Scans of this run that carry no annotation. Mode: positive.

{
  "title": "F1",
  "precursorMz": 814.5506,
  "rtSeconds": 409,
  "ms2": [[104.111, 28], [184.074, 20], [459.246, 34], [460.247, 10], [518.254, 6], [518.319, 100], [519.320, 30], [520.322, 9], [544.333, 13], [545.340, 6]]
}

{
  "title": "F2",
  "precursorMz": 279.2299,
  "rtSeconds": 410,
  "ms2": [[81.075, 14], [95.091, 17], [104.112, 35], [136.934, 47], [154.943, 32], [172.953, 30], [184.074, 56], [190.963, 100], [198.967, 14], [216.979, 39]]
}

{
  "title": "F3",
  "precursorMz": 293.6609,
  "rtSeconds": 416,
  "ms2": [[104.113, 58], [125.001, 18], [149.015, 21], [184.075, 100], [190.965, 17], [198.968, 12], [210.968, 12], [216.981, 44], [228.978, 32], [240.098, 17]]
}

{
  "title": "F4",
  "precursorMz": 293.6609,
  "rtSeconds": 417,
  "ms2": [[104.111, 24], [125.006, 18], [131.002, 9], [149.017, 13], [172.953, 19], [184.075, 100], [190.964, 17], [216.978, 36], [228.980, 35], [246.985, 10]]
}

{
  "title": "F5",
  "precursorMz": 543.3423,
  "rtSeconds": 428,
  "ms2": [[86.101, 6], [104.112, 11], [146.984, 60], [184.075, 11], [240.098, 13], [341.303, 44], [342.307, 5], [485.267, 3], [487.279, 100], [488.279, 10]]
}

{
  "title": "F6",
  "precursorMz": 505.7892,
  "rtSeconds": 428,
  "ms2": [[164.010, 11], [176.997, 7], [184.075, 18], [195.005, 10], [341.303, 19], [342.310, 6], [443.255, 12], [461.262, 100], [462.266, 26], [463.272, 7]]
}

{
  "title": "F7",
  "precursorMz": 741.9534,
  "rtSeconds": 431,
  "ms2": [[184.071, 14], [216.066, 9], [341.304, 47], [342.302, 10], [461.256, 8], [464.314, 27], [482.321, 100], [483.324, 40], [504.302, 10], [524.370, 8]]
}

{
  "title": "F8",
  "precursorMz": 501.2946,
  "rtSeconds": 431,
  "ms2": [[146.000, 3], [164.009, 3], [195.002, 4], [313.277, 2], [341.303, 17], [443.253, 12], [461.262, 100], [462.257, 5], [477.234, 4], [495.241, 2]]
}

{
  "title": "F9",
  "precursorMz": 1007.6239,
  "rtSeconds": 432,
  "ms2": [[104.112, 8], [184.075, 22], [341.303, 25], [464.310, 13], [482.321, 50], [483.322, 14], [504.301, 6], [524.370, 100], [525.372, 34], [526.306, 7]]
}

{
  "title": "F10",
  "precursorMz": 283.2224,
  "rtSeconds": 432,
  "ms2": [[104.112, 25], [118.923, 10], [125.003, 19], [136.934, 45], [154.943, 28], [172.954, 47], [184.076, 27], [190.964, 100], [208.973, 9], [216.977, 24]]
}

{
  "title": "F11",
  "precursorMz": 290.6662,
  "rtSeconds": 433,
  "ms2": [[104.111, 26], [112.995, 20], [125.005, 16], [136.930, 11], [149.012, 20], [184.075, 100], [192.957, 12], [214.942, 21], [216.981, 29], [228.981, 25]]
}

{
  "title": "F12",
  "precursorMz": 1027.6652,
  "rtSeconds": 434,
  "ms2": [[104.110, 30], [184.075, 6], [487.271, 5], [506.367, 2], [524.369, 22], [525.372, 10], [546.351, 100], [547.354, 25], [548.290, 3], [548.348, 2]]
}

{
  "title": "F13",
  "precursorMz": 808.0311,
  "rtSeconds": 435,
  "ms2": [[104.111, 34], [184.072, 7], [487.283, 7], [524.369, 42], [525.372, 15], [526.373, 3], [546.351, 100], [547.354, 29], [548.352, 5], [805.534, 4]]
}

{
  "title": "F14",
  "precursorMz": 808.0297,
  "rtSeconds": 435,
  "ms2": [[104.111, 33], [184.073, 10], [487.277, 6], [524.368, 58], [525.371, 15], [526.375, 3], [546.350, 100], [547.351, 26], [548.354, 7], [806.030, 4]]
}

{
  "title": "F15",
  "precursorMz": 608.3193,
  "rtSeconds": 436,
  "ms2": [[104.112, 100], [184.075, 12], [216.977, 15], [273.002, 11], [459.214, 15], [477.229, 17], [503.236, 13], [506.285, 25], [562.349, 11], [608.313, 13]]
}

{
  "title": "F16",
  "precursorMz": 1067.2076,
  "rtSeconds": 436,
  "ms2": [[104.109, 16], [524.367, 43], [525.369, 24], [526.384, 3], [546.349, 100], [547.354, 22], [548.355, 3], [1065.605, 2]]
}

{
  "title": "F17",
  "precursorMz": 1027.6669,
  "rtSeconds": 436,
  "ms2": [[104.112, 25], [184.067, 6], [504.296, 5], [524.368, 65], [525.368, 13], [526.382, 5], [546.353, 100], [547.347, 22], [548.297, 9], [548.352, 11]]
}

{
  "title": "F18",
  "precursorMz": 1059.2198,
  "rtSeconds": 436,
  "ms2": [[104.112, 18], [524.368, 100], [525.370, 39], [526.376, 9], [532.323, 5], [546.351, 91], [547.358, 27], [548.268, 6], [576.345, 5], [1047.738, 15]]
}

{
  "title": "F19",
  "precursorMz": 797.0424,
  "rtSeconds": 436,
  "ms2": [[104.111, 32], [184.073, 17], [186.085, 8], [487.268, 19], [488.279, 8], [524.365, 100], [525.368, 35], [526.359, 8], [546.350, 100], [547.357, 24]]
}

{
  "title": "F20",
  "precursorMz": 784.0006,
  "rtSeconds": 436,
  "ms2": [[104.111, 12], [184.074, 100], [185.075, 10], [482.333, 9], [506.368, 7], [524.364, 78], [525.370, 32], [543.833, 6], [546.358, 38], [547.358, 11]]
}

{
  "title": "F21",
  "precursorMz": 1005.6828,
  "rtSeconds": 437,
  "ms2": [[104.112, 18], [184.073, 10], [341.304, 4], [342.305, 5], [464.312, 5], [482.316, 21], [524.369, 100], [525.370, 26], [546.351, 26], [547.362, 5]]
}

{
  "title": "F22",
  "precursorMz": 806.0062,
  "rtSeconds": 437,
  "ms2": [[104.111, 35], [184.078, 23], [279.186, 6], [341.307, 6], [524.371, 100], [525.373, 18], [526.306, 11], [527.383, 7], [546.348, 83], [547.352, 22]]
}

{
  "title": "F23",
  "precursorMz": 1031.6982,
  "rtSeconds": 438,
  "ms2": [[104.112, 28], [184.073, 16], [504.302, 24], [508.334, 25], [524.368, 100], [525.375, 16], [526.316, 8], [546.353, 66], [547.361, 20], [548.303, 16]]
}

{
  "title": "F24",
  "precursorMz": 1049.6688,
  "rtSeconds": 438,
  "ms2": [[104.112, 7], [184.074, 8], [341.305, 9], [421.272, 4], [508.302, 3], [524.370, 100], [525.373, 30], [526.309, 15], [526.375, 5], [1047.750, 5]]
}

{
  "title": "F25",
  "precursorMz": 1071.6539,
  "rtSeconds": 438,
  "ms2": [[104.111, 13], [184.072, 5], [487.281, 9], [524.369, 19], [546.351, 100], [547.353, 21], [548.232, 4], [548.292, 27], [548.347, 4], [549.304, 6]]
}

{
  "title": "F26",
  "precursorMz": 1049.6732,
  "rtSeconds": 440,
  "ms2": [[104.111, 8], [184.074, 8], [341.303, 18], [342.306, 6], [421.267, 7], [508.297, 10], [524.369, 100], [525.375, 31], [526.312, 32], [527.311, 8]]
}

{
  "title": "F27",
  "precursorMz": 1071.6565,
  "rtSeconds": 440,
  "ms2": [[104.111, 18], [524.368, 22], [546.352, 100], [547.358, 19], [548.296, 58], [548.358, 9], [549.299, 15], [550.303, 7], [550.388, 42], [551.388, 7]]
}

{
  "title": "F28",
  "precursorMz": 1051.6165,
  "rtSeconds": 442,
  "ms2": [[106.051, 8], [184.079, 8], [341.304, 32], [342.308, 12], [421.264, 12], [508.303, 17], [524.369, 100], [525.372, 26], [526.314, 65], [527.315, 20]]
}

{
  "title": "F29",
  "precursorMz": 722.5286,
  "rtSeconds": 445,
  "ms2": [[346.270, 100], [347.273, 24], [367.227, 7], [370.270, 83], [371.276, 20], [372.277, 4], [375.250, 24], [399.248, 45], [400.251, 12], [524.371, 4]]
}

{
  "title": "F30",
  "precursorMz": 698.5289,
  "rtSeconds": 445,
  "ms2": [[346.270, 100], [347.273, 23], [348.277, 4], [375.250, 19], [376.250, 5]]
}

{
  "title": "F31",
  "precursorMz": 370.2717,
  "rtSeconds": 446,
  "ms2": [[79.061, 39], [91.058, 42], [93.078, 41], [107.090, 42], [131.004, 67], [133.104, 30], [149.014, 32], [167.024, 42], [317.179, 81], [335.189, 100]]
}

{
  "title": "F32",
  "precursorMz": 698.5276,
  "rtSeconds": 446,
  "ms2": [[184.075, 2], [335.187, 3], [346.270, 100], [347.274, 23], [348.273, 4], [372.240, 4], [375.249, 26], [376.255, 7]]
}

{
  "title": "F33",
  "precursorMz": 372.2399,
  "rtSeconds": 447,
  "ms2": [[121.104, 59], [133.106, 65], [135.120, 100], [145.105, 66], [149.011, 91], [243.210, 52], [261.219, 67], [335.187, 72], [336.188, 57], [370.274, 70]]
}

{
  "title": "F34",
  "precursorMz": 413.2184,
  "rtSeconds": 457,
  "ms2": [[104.055, 4], [293.175, 32], [311.188, 100], [312.164, 6], [312.197, 21], [313.189, 6], [329.197, 86], [330.203, 17], [337.207, 7], [352.208, 4]]
}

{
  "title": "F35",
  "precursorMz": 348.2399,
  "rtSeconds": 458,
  "ms2": [[135.120, 27], [149.014, 21], [167.025, 18], [223.050, 29], [237.220, 25], [293.175, 18], [311.189, 100], [311.258, 20], [312.189, 23], [329.197, 56]]
}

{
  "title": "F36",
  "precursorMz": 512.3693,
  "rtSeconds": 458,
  "ms2": [[223.051, 16], [230.136, 53], [311.186, 37], [311.257, 16], [329.198, 33], [341.304, 30], [348.242, 100], [348.742, 34], [367.214, 28], [385.225, 28]]
}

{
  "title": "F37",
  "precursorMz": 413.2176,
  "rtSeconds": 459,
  "ms2": [[164.971, 7], [207.058, 6], [223.088, 7], [293.178, 38], [311.149, 9], [311.187, 100], [312.185, 22], [329.196, 49], [330.201, 7], [337.204, 11]]
}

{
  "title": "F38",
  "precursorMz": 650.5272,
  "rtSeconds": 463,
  "ms2": [[184.073, 22], [237.106, 7], [322.267, 100], [323.273, 17], [325.197, 22], [333.238, 14], [351.248, 36], [352.251, 11], [539.207, 9], [647.342, 7]]
}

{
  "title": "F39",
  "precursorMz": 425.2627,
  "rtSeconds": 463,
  "ms2": [[85.034, 48], [91.055, 13], [113.005, 13], [149.014, 21], [159.120, 12], [167.025, 13], [169.027, 35], [367.185, 22], [368.196, 10], [425.263, 100]]
}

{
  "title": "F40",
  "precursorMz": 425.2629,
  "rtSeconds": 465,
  "ms2": [[77.045, 6], [85.034, 23], [95.098, 6], [107.092, 8], [113.008, 8], [119.088, 11], [131.083, 10], [144.103, 9], [169.034, 8], [425.264, 100]]
}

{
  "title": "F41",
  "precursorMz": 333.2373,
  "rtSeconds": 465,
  "ms2": [[91.060, 100], [92.064, 7], [240.268, 63], [241.268, 11]]
}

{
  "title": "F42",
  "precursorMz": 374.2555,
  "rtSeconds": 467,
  "ms2": [[95.090, 36], [109.106, 27], [123.121, 32], [131.004, 43], [149.013, 42], [167.025, 46], [175.148, 37], [245.226, 36], [263.236, 84], [337.203, 100]]
}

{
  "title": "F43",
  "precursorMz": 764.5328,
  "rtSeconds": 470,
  "ms2": [[184.075, 100], [185.077, 17], [377.267, 15], [386.254, 24], [398.259, 56], [398.751, 20], [408.249, 16], [409.263, 17], [761.576, 17], [762.593, 13]]
}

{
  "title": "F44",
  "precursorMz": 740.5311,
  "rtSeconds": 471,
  "ms2": [[263.235, 24], [337.273, 11], [374.254, 48], [374.758, 28], [386.256, 100], [386.756, 70], [387.261, 16], [409.194, 10], [411.202, 17], [413.200, 12]]
}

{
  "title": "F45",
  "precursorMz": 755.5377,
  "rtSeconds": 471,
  "ms2": [[184.074, 4], [377.263, 32], [378.267, 7], [401.263, 100], [402.267, 24], [403.271, 4]]
}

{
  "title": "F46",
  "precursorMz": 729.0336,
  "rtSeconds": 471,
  "ms2": [[374.256, 21], [374.758, 10], [375.259, 3], [377.264, 100], [378.267, 19]]
}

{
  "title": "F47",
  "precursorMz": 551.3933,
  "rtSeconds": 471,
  "ms2": [[184.075, 10], [197.121, 11], [243.142, 7], [337.203, 33], [337.271, 9], [338.209, 6], [374.257, 100], [374.758, 38], [375.258, 14], [393.229, 13]]
}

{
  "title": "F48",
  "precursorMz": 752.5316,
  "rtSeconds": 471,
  "ms2": [[263.236, 4], [377.264, 33], [378.266, 4], [397.241, 2], [398.254, 2], [401.263, 100], [402.267, 15], [733.502, 6], [734.512, 3]]
}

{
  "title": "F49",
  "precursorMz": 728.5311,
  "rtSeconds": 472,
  "ms2": [[374.256, 24], [374.758, 11], [375.259, 3], [377.264, 100], [378.267, 16], [551.395, 2]]
}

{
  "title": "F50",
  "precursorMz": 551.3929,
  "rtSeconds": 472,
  "ms2": [[197.119, 15], [206.126, 7], [243.145, 9], [337.203, 34], [337.271, 10], [338.204, 7], [374.256, 100], [374.757, 51], [375.259, 18], [393.230, 13]]
}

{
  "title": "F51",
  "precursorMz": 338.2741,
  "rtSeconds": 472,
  "ms2": [[81.075, 28], [91.060, 48], [93.074, 50], [95.090, 100], [105.073, 25], [107.089, 29], [109.106, 44], [119.091, 21], [121.105, 25], [133.104, 16]]
}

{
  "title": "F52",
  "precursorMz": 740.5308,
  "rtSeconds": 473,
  "ms2": [[263.239, 36], [337.275, 18], [374.257, 34], [386.255, 100], [386.758, 50], [387.259, 12], [409.201, 11], [411.201, 25], [412.200, 11], [413.201, 12]]
}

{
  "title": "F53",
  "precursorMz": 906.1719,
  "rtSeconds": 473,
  "ms2": [[374.257, 100], [374.758, 45], [375.259, 9], [375.761, 3], [548.293, 3], [551.395, 75], [551.896, 56], [552.399, 19], [552.902, 6], [553.392, 3]]
}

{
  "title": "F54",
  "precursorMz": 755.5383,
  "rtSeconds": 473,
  "ms2": [[184.074, 8], [377.264, 27], [378.266, 7], [401.263, 100], [402.269, 24], [403.268, 3]]
}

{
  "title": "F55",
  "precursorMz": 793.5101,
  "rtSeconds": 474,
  "ms2": [[183.044, 82], [184.072, 27], [313.273, 64], [314.276, 13], [337.203, 100], [338.206, 15], [393.229, 98], [394.232, 22], [421.266, 20], [439.234, 28]]
}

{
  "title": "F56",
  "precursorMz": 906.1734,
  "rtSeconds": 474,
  "ms2": [[339.291, 7], [374.258, 100], [374.758, 46], [375.259, 14], [548.295, 20], [549.305, 7], [551.234, 8], [551.397, 44], [551.897, 47], [552.399, 11]]
}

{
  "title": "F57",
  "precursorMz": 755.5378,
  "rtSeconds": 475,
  "ms2": [[184.073, 9], [377.264, 31], [378.266, 7], [400.283, 2], [401.263, 100], [402.268, 23], [403.270, 3]]
}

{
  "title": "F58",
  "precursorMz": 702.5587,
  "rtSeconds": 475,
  "ms2": [[184.075, 94], [185.078, 6], [186.079, 4], [346.264, 4], [347.192, 39], [348.199, 10], [348.284, 100], [349.291, 27], [377.266, 34], [378.265, 8]]
}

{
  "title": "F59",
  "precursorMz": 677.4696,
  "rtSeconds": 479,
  "ms2": [[184.071, 5], [247.172, 5], [320.185, 5], [323.193, 100], [324.132, 4], [324.197, 13], [335.256, 5], [366.268, 4], [377.265, 10], [378.265, 5]]
}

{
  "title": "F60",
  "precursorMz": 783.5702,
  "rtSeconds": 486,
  "ms2": [[184.074, 16], [403.279, 100], [404.282, 24], [405.285, 4]]
}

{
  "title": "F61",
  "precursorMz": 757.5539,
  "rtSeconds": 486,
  "ms2": [[184.074, 65], [185.077, 3], [374.265, 2], [375.259, 2], [377.263, 38], [378.269, 9], [379.272, 2], [403.280, 100], [404.282, 22], [405.286, 3]]
}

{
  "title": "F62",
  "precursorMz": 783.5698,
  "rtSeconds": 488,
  "ms2": [[184.074, 58], [185.078, 3], [401.265, 5], [403.280, 100], [404.283, 27], [405.284, 3]]
}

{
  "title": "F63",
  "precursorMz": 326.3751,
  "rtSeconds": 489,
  "ms2": [[184.208, 10], [186.222, 90], [187.227, 12], [326.375, 100]]
}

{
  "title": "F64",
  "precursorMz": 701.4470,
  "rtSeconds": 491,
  "ms2": [[184.075, 15], [373.209, 100], [374.212, 25], [375.215, 3]]
}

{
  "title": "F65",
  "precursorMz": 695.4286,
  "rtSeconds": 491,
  "ms2": [[363.287, 4], [365.261, 2], [367.145, 3], [367.192, 100], [367.243, 10], [368.196, 20], [369.202, 3], [385.207, 6]]
}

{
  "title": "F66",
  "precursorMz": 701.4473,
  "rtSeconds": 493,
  "ms2": [[184.075, 71], [185.075, 3], [367.194, 4], [368.193, 2], [371.255, 2], [373.210, 100], [374.212, 19], [375.211, 3]]
}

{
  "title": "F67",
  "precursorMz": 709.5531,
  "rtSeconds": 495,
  "ms2": [[351.228, 5], [353.264, 100], [354.267, 21], [355.268, 4], [377.262, 20], [378.268, 5], [379.279, 83], [380.283, 19], [381.288, 4]]
}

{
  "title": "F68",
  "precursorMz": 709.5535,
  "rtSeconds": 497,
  "ms2": [[350.212, 2], [351.231, 2], [353.264, 100], [354.268, 19], [355.270, 4], [377.263, 5], [379.279, 78], [380.283, 20], [381.286, 2]]
}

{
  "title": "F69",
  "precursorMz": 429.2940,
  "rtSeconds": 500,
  "ms2": [[85.034, 43], [103.061, 5], [120.085, 100], [121.089, 9], [131.048, 3], [144.103, 15], [149.130, 3], [166.089, 14], [311.296, 4], [429.296, 11]]
}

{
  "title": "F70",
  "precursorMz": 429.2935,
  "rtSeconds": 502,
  "ms2": [[85.034, 72], [103.056, 8], [120.084, 100], [131.048, 8], [144.105, 35], [149.061, 6], [166.085, 22], [167.097, 7], [267.269, 13], [369.296, 18]]
}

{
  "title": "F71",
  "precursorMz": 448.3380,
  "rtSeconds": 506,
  "ms2": [[91.059, 6], [98.988, 4], [119.050, 15], [123.048, 16], [136.079, 100], [137.082, 17], [147.046, 13], [155.007, 4], [165.057, 50], [182.084, 15]]
}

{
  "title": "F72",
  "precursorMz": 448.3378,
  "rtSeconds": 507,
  "ms2": [[95.088, 6], [113.003, 6], [119.053, 15], [123.047, 23], [136.078, 100], [137.081, 14], [147.044, 8], [165.056, 57], [166.058, 8], [182.084, 20]]
}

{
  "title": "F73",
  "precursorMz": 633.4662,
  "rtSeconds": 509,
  "ms2": [[95.093, 4], [156.071, 4], [251.132, 4], [312.372, 4], [339.217, 7], [350.205, 5], [351.208, 6], [379.274, 6], [492.353, 4], [633.469, 100]]
}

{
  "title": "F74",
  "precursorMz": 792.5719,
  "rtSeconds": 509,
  "ms2": [[184.074, 100], [185.079, 13], [186.080, 5], [339.291, 8], [436.279, 42], [437.191, 4], [437.290, 12], [438.280, 4], [439.301, 17], [606.550, 5]]
}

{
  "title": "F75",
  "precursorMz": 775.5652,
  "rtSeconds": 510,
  "ms2": [[184.074, 9], [379.281, 10], [419.274, 100], [420.277, 25], [421.274, 3], [497.257, 2]]
}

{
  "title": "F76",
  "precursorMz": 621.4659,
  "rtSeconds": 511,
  "ms2": [[165.056, 23], [265.143, 19], [307.220, 22], [337.231, 65], [341.304, 15], [343.197, 15], [478.975, 18], [540.014, 68], [558.028, 19], [621.462, 100]]
}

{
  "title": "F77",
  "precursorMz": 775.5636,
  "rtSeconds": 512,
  "ms2": [[184.073, 9], [377.264, 3], [379.281, 10], [380.281, 2], [419.274, 100], [420.278, 29], [421.285, 3], [497.258, 3]]
}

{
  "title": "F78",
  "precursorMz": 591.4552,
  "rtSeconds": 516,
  "ms2": [[97.072, 7], [137.055, 6], [153.054, 8], [184.071, 11], [293.204, 22], [305.228, 7], [321.237, 50], [322.248, 13], [589.444, 9], [591.460, 100]]
}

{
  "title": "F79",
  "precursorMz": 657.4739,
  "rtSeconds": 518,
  "ms2": [[189.140, 3], [197.080, 4], [325.212, 3], [339.284, 100], [340.287, 27], [341.295, 7], [349.208, 8], [350.219, 4], [351.226, 53], [352.226, 17]]
}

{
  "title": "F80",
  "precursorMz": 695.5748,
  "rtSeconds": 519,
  "ms2": [[184.074, 6], [275.137, 5], [307.146, 5], [337.270, 11], [339.285, 60], [340.290, 22], [377.263, 14], [379.222, 7], [379.281, 100], [380.288, 26]]
}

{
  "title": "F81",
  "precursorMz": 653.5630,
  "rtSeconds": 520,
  "ms2": [[263.123, 4], [297.123, 4], [335.256, 9], [337.270, 72], [338.267, 11], [339.285, 100], [340.287, 24], [341.291, 8], [349.202, 7], [351.228, 20]]
}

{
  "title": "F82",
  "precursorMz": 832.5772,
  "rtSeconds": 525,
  "ms2": [[146.984, 90], [184.075, 100], [301.210, 57], [649.513, 75], [650.518, 41], [651.535, 25], [773.508, 60], [774.516, 26], [775.518, 35], [832.578, 79]]
}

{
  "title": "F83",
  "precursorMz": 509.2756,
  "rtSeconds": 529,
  "ms2": [[81.077, 4], [110.077, 3], [170.980, 11], [256.271, 4], [281.154, 3], [323.145, 4], [375.243, 3], [453.214, 10], [465.235, 4], [509.276, 100]]
}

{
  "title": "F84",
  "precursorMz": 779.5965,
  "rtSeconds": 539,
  "ms2": [[86.099, 2], [146.984, 6], [147.104, 2], [184.075, 86], [381.293, 12], [382.303, 2], [421.292, 100], [422.296, 22], [423.301, 3], [597.485, 3]]
}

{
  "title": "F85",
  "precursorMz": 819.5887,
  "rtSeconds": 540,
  "ms2": [[117.095, 6], [123.086, 4], [145.124, 5], [177.111, 6], [184.077, 27], [185.080, 10], [421.293, 100], [422.296, 34], [423.299, 6], [511.278, 25]]
}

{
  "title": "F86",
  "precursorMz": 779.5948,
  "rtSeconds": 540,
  "ms2": [[133.090, 4], [146.983, 11], [177.113, 4], [184.075, 100], [353.243, 7], [381.292, 4], [421.289, 23], [422.297, 5], [599.491, 4], [723.492, 4]]
}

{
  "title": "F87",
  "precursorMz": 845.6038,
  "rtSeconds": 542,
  "ms2": [[175.131, 6], [184.074, 18], [353.242, 11], [385.235, 7], [419.179, 5], [421.287, 18], [423.244, 7], [447.304, 100], [448.313, 30], [542.247, 6]]
}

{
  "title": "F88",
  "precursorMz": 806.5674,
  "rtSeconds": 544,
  "ms2": [[146.985, 17], [184.075, 100], [185.078, 6], [191.126, 3], [385.233, 10], [447.306, 18], [448.309, 6], [625.522, 5], [749.513, 5], [806.563, 6]]
}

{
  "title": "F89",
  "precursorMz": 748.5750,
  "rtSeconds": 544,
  "ms2": [[103.078, 11], [184.076, 100], [185.079, 11], [191.129, 7], [199.094, 8], [223.095, 7], [323.144, 8], [385.237, 12], [386.238, 14], [605.536, 7]]
}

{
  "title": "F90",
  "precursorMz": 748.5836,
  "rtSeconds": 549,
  "ms2": [[104.112, 5], [133.079, 4], [135.010, 5], [177.113, 7], [184.076, 100], [185.077, 14], [385.179, 5], [385.232, 11], [605.545, 8], [621.312, 4]]
}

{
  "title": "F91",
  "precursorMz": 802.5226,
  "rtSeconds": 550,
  "ms2": [[126.027, 13], [133.086, 10], [146.985, 7], [148.006, 6], [159.140, 6], [183.078, 5], [184.073, 100], [331.706, 5], [648.701, 6], [745.477, 6]]
}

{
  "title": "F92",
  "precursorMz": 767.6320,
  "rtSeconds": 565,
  "ms2": [[184.074, 3], [367.316, 65], [368.319, 14], [423.305, 100], [424.308, 21], [425.310, 6]]
}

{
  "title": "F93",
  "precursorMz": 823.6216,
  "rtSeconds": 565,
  "ms2": [[146.985, 12], [179.121, 10], [184.076, 23], [197.081, 15], [423.307, 100], [424.315, 50], [425.326, 14], [479.264, 10], [502.249, 9], [520.270, 10]]
}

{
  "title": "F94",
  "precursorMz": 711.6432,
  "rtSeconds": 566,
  "ms2": [[137.061, 6], [157.130, 7], [179.075, 7], [184.080, 7], [223.093, 15], [308.269, 6], [363.212, 7], [367.318, 100], [368.319, 21], [609.483, 6]]
}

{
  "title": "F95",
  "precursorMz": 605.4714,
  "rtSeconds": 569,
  "ms2": [[97.072, 7], [123.088, 7], [135.004, 8], [184.072, 7], [209.083, 7], [307.225, 47], [308.224, 9], [321.240, 15], [322.257, 8], [605.473, 100]]
}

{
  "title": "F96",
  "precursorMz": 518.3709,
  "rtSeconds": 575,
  "ms2": [[135.008, 6], [191.102, 5], [195.102, 8], [249.071, 10], [305.124, 30], [361.190, 100], [362.186, 15], [417.252, 45], [418.255, 12], [473.308, 8]]
}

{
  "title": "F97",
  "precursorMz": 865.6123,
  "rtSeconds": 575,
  "ms2": [[177.119, 8], [184.078, 12], [385.267, 8], [393.296, 50], [394.295, 10], [449.310, 8], [495.249, 9], [495.297, 100], [496.299, 34], [497.295, 7]]
}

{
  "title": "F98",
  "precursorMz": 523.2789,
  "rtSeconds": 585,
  "ms2": [[117.088, 9], [237.110, 6], [249.107, 7], [253.143, 7], [259.121, 6], [275.077, 6], [481.279, 100], [482.285, 32], [483.291, 7], [499.294, 8]]
}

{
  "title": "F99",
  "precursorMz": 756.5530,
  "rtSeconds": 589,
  "ms2": [[123.047, 3], [135.009, 4], [147.107, 4], [184.074, 100], [185.075, 5], [213.110, 3], [235.123, 4], [237.108, 4], [251.131, 3], [756.559, 51]]
}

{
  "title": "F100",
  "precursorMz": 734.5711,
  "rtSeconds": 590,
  "ms2": [[184.075, 99], [264.266, 20], [265.254, 20], [282.278, 96], [300.291, 28], [536.499, 23], [554.510, 100], [555.517, 46], [556.510, 22], [572.524, 31]]
}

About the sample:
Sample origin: Mus musculus
Instrument: maXis 4G
This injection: treatment: PLT bile acid gavage; extract: methanol-water (7:3); material: ileum
Study: Bile acids gavage experiment
Accession: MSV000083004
